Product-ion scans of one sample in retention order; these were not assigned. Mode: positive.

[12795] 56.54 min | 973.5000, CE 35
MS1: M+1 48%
strong (>30%): 613.4984 745.4595 777.3611 826.0735 858.4028 885.9980 907.0406 921.5598 954.0015 955.4595

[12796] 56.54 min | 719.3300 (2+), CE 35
strong (>30%): 586.5035 587.3282
medium (5-30%): 440.2267 473.2851 474.3192 488.3160 553.3167 559.3743 601.4346 700.4160

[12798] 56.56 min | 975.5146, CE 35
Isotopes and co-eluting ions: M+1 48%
strong (>30%): 730.7574 731.4817 844.2837
medium (5-30%): 562.4394 670.8498 748.3961 816.4506 826.5304 909.2318 957.5628

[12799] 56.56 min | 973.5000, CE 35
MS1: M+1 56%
strong (>30%): 437.2746 611.2670 763.2739 842.5954 850.1524 851.5276 860.0960 901.5896 941.8013 954.9572

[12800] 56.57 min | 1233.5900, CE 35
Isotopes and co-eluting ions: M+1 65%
strong (>30%): 694.4557 859.4340 999.0378 1016.3561 1029.9583 1061.7146 1100.1254 1111.3962 1168.1970 1201.8949

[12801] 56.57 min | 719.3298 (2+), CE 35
strong (>30%): 587.3294
medium (5-30%): 473.1870 474.2302 488.2910 553.4260 559.3355 586.4240 588.4008 601.4317 700.5038

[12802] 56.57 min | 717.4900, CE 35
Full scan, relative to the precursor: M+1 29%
strong (>30%): 586.2897
medium (5-30%): 439.2499 453.2336 473.2590 487.2826 552.3613 558.4025 600.3958 699.4205
weak (<5%): 524.5034

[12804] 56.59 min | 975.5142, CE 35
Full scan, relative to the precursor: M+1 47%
strong (>30%): 732.2565 844.2541 845.4367
medium (5-30%): 731.2399 816.6025 817.4565 826.4107 827.4876 957.3311 958.5354

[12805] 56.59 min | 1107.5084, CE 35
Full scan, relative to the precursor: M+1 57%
strong (>30%): 587.1312 644.2361 719.4922 736.2277 818.2971 958.4357 976.3264 1006.4374 1089.3049
medium (5-30%): 977.2644

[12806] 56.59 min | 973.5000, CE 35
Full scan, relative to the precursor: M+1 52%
strong (>30%): 834.0911 860.6877 914.9858 927.3863 943.3066 947.7979
medium (5-30%): 757.5275 856.5875 877.0133 885.5355

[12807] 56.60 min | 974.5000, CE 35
strong (>30%): 633.8217 821.2715 834.6158 843.4011 867.3444 930.8211 939.8517 944.7854 954.9603 956.4645

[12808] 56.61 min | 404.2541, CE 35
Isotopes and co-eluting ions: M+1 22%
strong (>30%): 287.0402
medium (5-30%): 259.2014
weak (<5%): 291.2302 386.2495

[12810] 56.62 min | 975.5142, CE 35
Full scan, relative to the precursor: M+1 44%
strong (>30%): 844.4199 845.3619
medium (5-30%): 689.2859 731.3487 732.3442 816.3853 817.3786 827.5871 957.3835 958.3708

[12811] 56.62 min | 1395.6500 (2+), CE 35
strong (>30%): 1871.7372 1951.7189 1959.9972 1986.1354 1990.4059
medium (5-30%): 1926.5878 1975.4467 1987.1388 1991.0536 1992.4178

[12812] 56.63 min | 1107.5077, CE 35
strong (>30%): 419.0847 801.0233 958.4365 976.2559 1089.5815
medium (5-30%): 594.6965 764.0081 779.2881 994.7344 1063.7285

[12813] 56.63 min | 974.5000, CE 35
strong (>30%): 531.2591 660.2525 760.2531 816.5656 827.0529 838.6389 843.2897 861.4716 875.4310 956.2678

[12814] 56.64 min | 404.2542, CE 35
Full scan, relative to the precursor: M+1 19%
strong (>30%): 287.0752
medium (5-30%): 259.1529
weak (<5%): 291.1584 386.2517

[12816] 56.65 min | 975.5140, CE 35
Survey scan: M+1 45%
strong (>30%): 731.2836 844.3752 845.3669
medium (5-30%): 732.3384 745.3376 816.3304 817.4919 827.4689 957.4258 958.5323

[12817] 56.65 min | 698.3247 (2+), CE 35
strong (>30%): 333.1094 351.1437 453.1363 475.3855 554.1561 562.7532 566.3204 679.4258 680.4153
medium (5-30%): 532.3934

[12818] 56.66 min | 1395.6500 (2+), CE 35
strong (>30%): 1814.8251 1904.6879 1966.3729 1970.6649 1971.6736 1982.5934 1991.3300 1998.2816
medium (5-30%): 1859.5973 1881.1434

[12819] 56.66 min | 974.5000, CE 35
strong (>30%): 350.3970 498.3121 540.6391 634.1702 679.4374 713.1473 727.5834 827.5656 861.1373 956.4485

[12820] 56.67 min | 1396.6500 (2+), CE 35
strong (>30%): 1921.4587 1951.5280 1960.5907 1965.4957 1970.8191 1977.7214 1991.8176
medium (5-30%): 1913.7455 1953.6492 1995.4799

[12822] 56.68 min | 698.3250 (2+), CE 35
strong (>30%): 453.2845 566.3464 655.2507 680.5267
medium (5-30%): 333.1496 347.1092 351.1880 475.2554 583.4755 679.3455

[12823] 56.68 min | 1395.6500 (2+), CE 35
strong (>30%): 1988.6399
medium (5-30%): 1788.2615 1831.1862 1885.6755 1894.3381 1935.9869 1949.3782 1970.1217 1982.0813 1995.2620

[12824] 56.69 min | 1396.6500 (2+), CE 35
strong (>30%): 1939.4099 1960.1891 1974.6237 1998.0804
medium (5-30%): 1930.9875 1943.9557 1971.7273 1972.8182 1988.3083 1999.2401

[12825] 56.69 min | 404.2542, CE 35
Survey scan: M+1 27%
strong (>30%): 287.0369
medium (5-30%): 259.1160
weak (<5%): 291.2224 386.2416

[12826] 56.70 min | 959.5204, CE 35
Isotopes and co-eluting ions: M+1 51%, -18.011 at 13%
strong (>30%): 453.1618 511.5754 632.7316 827.5577 844.5045 852.4318 888.6870 893.0789 923.4789 941.5020

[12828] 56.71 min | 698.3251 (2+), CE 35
strong (>30%): 351.1848 453.2391 475.3028 566.3239
medium (5-30%): 454.2285 532.2115 538.2507 567.2418 665.1342 680.7501

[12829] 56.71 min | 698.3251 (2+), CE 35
strong (>30%): 475.2372 476.3910 533.3636 563.1185 676.9201 680.4268
medium (5-30%): 320.0689 334.2191 554.3777 567.5849

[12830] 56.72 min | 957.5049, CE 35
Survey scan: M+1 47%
strong (>30%): 382.9591 739.0662 776.5163 792.6232 880.7075 900.4183 921.2110 939.3542
medium (5-30%): 756.6085 774.6832

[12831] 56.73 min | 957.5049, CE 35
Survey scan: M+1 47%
strong (>30%): 587.6559 663.5685 793.8532 806.8376 827.3700 828.4599 842.7369 902.6222 927.2205 945.6968

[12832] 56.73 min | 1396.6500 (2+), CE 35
strong (>30%): 1947.7797 1965.5802
medium (5-30%): 1806.9060 1904.4838 1935.9232 1946.5128 1957.5817 1975.4934 1977.4124 1996.4503

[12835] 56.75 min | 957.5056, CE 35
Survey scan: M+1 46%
strong (>30%): 524.2040 615.4926 655.2885 665.7921 755.8792 794.3224 912.5935 914.6847 941.1524 942.1311

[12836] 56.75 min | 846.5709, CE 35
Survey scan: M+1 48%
strong (>30%): 602.2701 715.4462
medium (5-30%): 489.2933 616.3080 828.5174
weak (<5%): 503.4611 552.3766 574.4247 628.2322 687.2783

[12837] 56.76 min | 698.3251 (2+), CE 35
strong (>30%): 567.4060 582.5323 680.4512
medium (5-30%): 454.2886 476.1589 539.5588 566.2786 583.2402 585.5558 844.1036

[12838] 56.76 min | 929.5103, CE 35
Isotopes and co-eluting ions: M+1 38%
strong (>30%): 452.3796 543.2598 570.5137 584.5862 729.6287 780.4593 815.3871 891.8751 913.5758 914.8716

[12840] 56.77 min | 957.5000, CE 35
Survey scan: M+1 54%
strong (>30%): 308.8860 544.4169 565.0724 613.2931 644.2463 679.5192 713.1612 791.5863 826.6883 838.4606

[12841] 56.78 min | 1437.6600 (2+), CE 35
strong (>30%): 1173.6316 1174.6334 1825.0077 1865.6886 1967.1630 1970.5272 1987.1204 1998.1746
medium (5-30%): 1872.4954 1989.6315

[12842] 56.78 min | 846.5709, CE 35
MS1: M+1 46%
strong (>30%): 602.3215 715.4274 828.4623
medium (5-30%): 489.1539 616.3707 670.2183 687.4216
weak (<5%): 503.2389 574.3251 800.4999

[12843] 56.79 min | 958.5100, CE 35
strong (>30%): 828.5814 834.4339 841.2963 844.4103 845.6871 850.6854 867.0793 913.4317 939.3987 945.0496

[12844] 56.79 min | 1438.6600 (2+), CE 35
strong (>30%): 1897.6105 1906.5043 1962.5393 1965.0770 1968.0466 1996.0614
medium (5-30%): 1828.5211 1921.1410 1983.5403 1995.1702

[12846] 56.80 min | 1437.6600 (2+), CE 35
strong (>30%): 1963.6615 1977.5530 1984.2296 1992.7333
medium (5-30%): 1785.3337 1921.6088 1924.9388 1942.2247 1949.6833 1998.6671

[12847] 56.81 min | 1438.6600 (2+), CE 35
strong (>30%): 1843.5380 1901.6329 1903.5525 1966.7557 1967.6469 1975.3113 1978.6119 1983.1022 1984.0326 1989.9376

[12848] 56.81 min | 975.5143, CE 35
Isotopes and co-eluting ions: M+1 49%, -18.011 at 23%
strong (>30%): 845.4370 846.5286
medium (5-30%): 616.4354 732.4852 733.2259 818.2883 828.5191 844.6575 940.6770 959.2261

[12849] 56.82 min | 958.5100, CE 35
strong (>30%): 621.3848 642.2530 681.2664 724.4686 730.8815 746.7360 770.2838 786.6783 844.5832 940.8199

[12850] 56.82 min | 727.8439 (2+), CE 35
strong (>30%): 464.3347 612.3553 614.0974 639.3066 661.5979 691.9226 709.5541 772.3475 812.6761 1103.5198

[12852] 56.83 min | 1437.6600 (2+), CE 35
strong (>30%): 1956.0686 1969.3616 1979.2037
medium (5-30%): 1174.6111 1843.5231 1918.8441 1924.0214 1985.1399
weak (<5%): 1972.2758 1999.5685

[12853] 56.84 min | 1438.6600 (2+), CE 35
strong (>30%): 1941.6088 1946.1160 1953.9135 1958.1766 1989.9496
medium (5-30%): 1879.8870 1927.2899 1935.1599 1985.5275 1998.0123

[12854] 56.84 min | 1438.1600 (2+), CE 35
strong (>30%): 1909.7054 1925.4207 1936.2045 1980.5911 1993.6677
medium (5-30%): 1867.0951 1890.0404 1957.4270 1961.4301 1983.8527

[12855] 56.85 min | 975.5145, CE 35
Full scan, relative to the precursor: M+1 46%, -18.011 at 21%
strong (>30%): 845.2982 846.4368
medium (5-30%): 704.2537 733.2580 802.7191 828.4523 860.5117 939.4057 944.2712 959.3862

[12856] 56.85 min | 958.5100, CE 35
strong (>30%): 441.3854 535.4252 778.6144 793.4796 828.6934 840.8504 883.3613 895.3693 909.9133 940.0978

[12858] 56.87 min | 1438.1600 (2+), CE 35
strong (>30%): 1914.7336 1938.9396 1943.0077 1944.9392 1957.4501 1968.9977 1995.0907
medium (5-30%): 1928.9240 1933.4474 1959.8728

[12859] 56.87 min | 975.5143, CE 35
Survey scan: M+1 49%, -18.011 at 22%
strong (>30%): 732.4135 733.3848 817.4443 845.4540 846.3823 959.6026
medium (5-30%): 729.0773 815.4197 818.4747 897.6157

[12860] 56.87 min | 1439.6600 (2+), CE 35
strong (>30%): 1917.0310 1933.0375 1963.7777 1992.6741 1995.7136
medium (5-30%): 1895.2175 1895.8192 1935.1046 1936.4324 1997.0714

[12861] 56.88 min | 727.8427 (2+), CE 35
strong (>30%): 483.2903 501.7475 589.9741 649.3410 690.0987 694.4178 705.9905 709.9176 974.7307 994.5761

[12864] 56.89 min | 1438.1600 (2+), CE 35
strong (>30%): 1925.5276 1938.9132 1951.5560 1967.0901 1977.8546 1979.0970 1982.8436 1987.3761 1994.7521 1997.7317

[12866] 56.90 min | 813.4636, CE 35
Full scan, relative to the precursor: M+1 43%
strong (>30%): 438.8530 439.4945 457.3441 579.3256 597.4489 615.2535
medium (5-30%): 421.3138 596.7123 768.4548 795.3433

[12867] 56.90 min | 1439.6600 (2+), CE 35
strong (>30%): 1904.8446 1918.1725 1942.0026 1945.5177 1957.9622 1968.9562 1971.9613 1978.1976 1984.0258 1985.5422

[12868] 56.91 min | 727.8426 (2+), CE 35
strong (>30%): 652.1445 655.6638 684.3177 709.4380 935.3881
medium (5-30%): 299.1659 483.0840 750.7769 753.4586 843.9350

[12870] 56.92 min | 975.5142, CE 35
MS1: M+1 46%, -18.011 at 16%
strong (>30%): 615.2924 731.3827 844.5023
medium (5-30%): 457.4427 614.3871 633.2697 696.6693 813.3978 816.3569 843.8780

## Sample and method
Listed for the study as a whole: food metagenome, blank sample
Acquired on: LTQ-FT (Thermo Fisher Scientific)
Sample: organism: food metagenome; food: Natto
Dataset: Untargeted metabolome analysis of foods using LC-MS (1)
